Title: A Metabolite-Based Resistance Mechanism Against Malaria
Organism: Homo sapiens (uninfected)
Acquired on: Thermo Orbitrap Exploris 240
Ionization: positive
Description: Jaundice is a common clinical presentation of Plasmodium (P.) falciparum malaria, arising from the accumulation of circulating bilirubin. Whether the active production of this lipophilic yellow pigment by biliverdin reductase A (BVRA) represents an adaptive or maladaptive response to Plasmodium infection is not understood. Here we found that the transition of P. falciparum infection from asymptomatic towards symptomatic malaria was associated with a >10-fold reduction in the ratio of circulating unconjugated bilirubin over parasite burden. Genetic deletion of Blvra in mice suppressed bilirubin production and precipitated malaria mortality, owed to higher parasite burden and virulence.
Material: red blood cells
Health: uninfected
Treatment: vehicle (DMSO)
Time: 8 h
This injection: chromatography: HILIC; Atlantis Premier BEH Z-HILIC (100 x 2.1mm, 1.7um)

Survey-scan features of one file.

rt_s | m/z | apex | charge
727 | 254.993 | 2.8e5 | 1
727 | 178.058 | 1.5e5 | -
727 | 890.646 | 9.9e4 | -
727 | 274.103 | 8.0e4 | -
727 | 200.040 | 6.3e4 | -
728 | 258.002 | 8.4e4 | -
728 | 184.079 | 7.2e4 | -
729 | 137.046 | 1.2e5 | -
730 | 799.368 | 6.0e4 | -
731 | 130.086 | 1.5e5 | -
732 | 797.159 | 1.6e5 | -
737 | 796.948 | 8.2e4 | -
737 | 73.791 | 6.7e4 | -
737 | 797.053 | 9.7e4 | -
738 | 194.117 | 3.7e5 | -
738 | 702.072 | 6.0e4 | -
739 | 686.097 | 3.0e5 | 1
739 | 73.791 | 1.5e5 | -
739 | 757.301 | 6.3e4 | -
740 | 708.079 | 6.2e4 | -
741 | 146.165 | 4.1e5 | 1
742 | 263.052 | 8.8e4 | -
745 | 194.117 | 3.6e5 | -
745 | 797.159 | 1.0e5 | -
745 | 890.528 | 9.4e4 | 1
746 | 797.317 | 6.7e4 | -
746 | 300.062 | 5.9e4 | -
747 | 205.154 | 8.6e4 | -
749 | 841.055 | 9.9e4 | -
755 | 274.103 | 7.5e4 | -
756 | 494.811 | 2.9e5 | -
756 | 303.883 | 1.5e5 | -
756 | 158.961 | 6.3e4 | -
763 | 757.502 | 6.6e4 | -
764 | 843.722 | 5.9e4 | -
766 | 188.175 | 7.3e4 | -
768 | 243.157 | 1.6e5 | -
768 | 103.123 | 8.2e4 | -
769 | 891.176 | 6.0e4 | -
771 | 194.117 | 3.4e5 | -
773 | 843.778 | 6.8e4 | -
774 | 843.555 | 7.2e4 | -
776 | 893.176 | 6.6e4 | -
777 | 721.240 | 8.2e4 | -
777 | 840.442 | 6.5e4 | -
777 | 796.209 | 6.4e4 | -
777 | 757.452 | 1.0e5 | -
777 | 843.387 | 1.0e5 | 3
777 | 893.117 | 7.8e4 | 1
778 | 399.144 | 3.4e5 | 1
778 | 841.000 | 1.5e5 | -
778 | 891.119 | 1.1e5 | -
778 | 759.149 | 6.3e4 | 2
779 | 844.496 | 6.2e4 | -
779 | 843.889 | 6.0e4 | -
780 | 189.159 | 6.0e4 | -
781 | 759.451 | 1.1e5 | -
781 | 797.422 | 1.0e5 | -
781 | 841.723 | 9.0e4 | -
782 | 118.086 | 4.9e5 | -
782 | 70.065 | 2.5e5 | -
782 | 843.612 | 1.3e5 | -
782 | 796.842 | 1.2e5 | -
782 | 90.091 | 1.2e5 | -
782 | 843.556 | 1.1e5 | -
782 | 799.369 | 8.4e4 | -
782 | 393.339 | 7.2e4 | -
782 | 843.444 | 6.3e4 | -
783 | 799.211 | 7.7e4 | -
783 | 800.260 | 6.8e4 | -
784 | 342.624 | 3.0e5 | 2
784 | 794.736 | 9.9e4 | -
784 | 469.189 | 7.8e4 | -
784 | 852.139 | 7.6e4 | -
784 | 181.133 | 7.2e4 | -
785 | 194.117 | 4.6e5 | -
785 | 197.101 | 4.0e5 | -
785 | 295.077 | 3.1e5 | -
785 | 846.664 | 1.6e5 | 3
785 | 797.370 | 1.4e5 | -
785 | 567.165 | 1.2e5 | -
785 | 213.075 | 1.1e5 | -
785 | 840.331 | 9.1e4 | -
785 | 840.277 | 8.6e4 | -
785 | 838.775 | 7.8e4 | -
785 | 779.791 | 7.3e4 | -
785 | 779.609 | 6.8e4 | -
785 | 857.869 | 6.3e4 | -
785 | 891.238 | 6.2e4 | -
785 | 261.131 | 5.9e4 | -
786 | 180.135 | 4.2e5 | -
786 | 797.106 | 3.7e5 | -
786 | 116.070 | 3.2e5 | -
786 | 70.065 | 3.2e5 | -
786 | 158.092 | 3.1e5 | -
786 | 130.097 | 2.7e5 | -
786 | 857.369 | 1.8e5 | -
786 | 157.108 | 1.7e5 | -
786 | 779.701 | 1.7e5 | -
786 | 447.207 | 1.5e5 | -
